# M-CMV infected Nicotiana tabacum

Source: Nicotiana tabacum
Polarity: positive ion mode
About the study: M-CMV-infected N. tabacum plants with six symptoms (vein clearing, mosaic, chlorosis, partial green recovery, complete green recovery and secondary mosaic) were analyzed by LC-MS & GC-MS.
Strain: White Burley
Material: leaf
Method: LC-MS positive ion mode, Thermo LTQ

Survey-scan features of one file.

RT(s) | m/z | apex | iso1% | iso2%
1 | 179.0 | 3.4e4 | - | -
1 | 178.0 | 3.2e4 | - | -
1 | 282.0 | 2.7e4 | - | -
1 | 296.9 | 2.4e4 | - | -
1 | 192.0 | 2.4e4 | - | -
1 | 379.2 | 1.4e4 | 26 | -
1 | 296.0 | 1.3e4 | - | -
1 | 285.0 | 1.3e4 | - | -
31 | 538.2 | 2.0e4 | - | -
31 | 703.9 | 1.6e4 | - | -
31 | 760.5 | 1.6e4 | - | -
31 | 502.8 | 1.4e4 | - | -
31 | 565.3 | 1.2e4 | - | -
31 | 453.7 | 1.0e4 | - | -
32 | 252.0 | 3.4e4 | - | -
32 | 278.3 | 2.8e4 | - | -
32 | 444.1 | 2.2e4 | - | -
32 | 379.8 | 1.8e4 | - | -
32 | 461.0 | 1.8e4 | - | -
32 | 418.8 | 1.7e4 | - | -
32 | 473.5 | 1.4e4 | - | -
32 | 481.5 | 1.4e4 | - | -
32 | 306.8 | 1.4e4 | - | -
32 | 644.1 | 1.3e4 | - | -
32 | 766.2 | 1.2e4 | - | -
32 | 424.3 | 1.1e4 | - | -
32 | 192.9 | 3.4e4 | - | -
32 | 264.0 | 2.8e4 | - | -
32 | 513.9 | 2.8e4 | - | -
32 | 516.1 | 2.7e4 | - | -
32 | 717.4 | 2.5e4 | 45 | -
32 | 418.0 | 2.3e4 | - | -
32 | 402.3 | 2.1e4 | - | -
32 | 680.3 | 2.0e4 | - | -
32 | 497.0 | 1.8e4 | - | -
32 | 797.1 | 1.8e4 | - | -
32 | 803.5 | 1.7e4 | - | -
32 | 901.8 | 1.7e4 | - | -
32 | 633.1 | 1.7e4 | - | -
32 | 604.6 | 1.6e4 | - | -
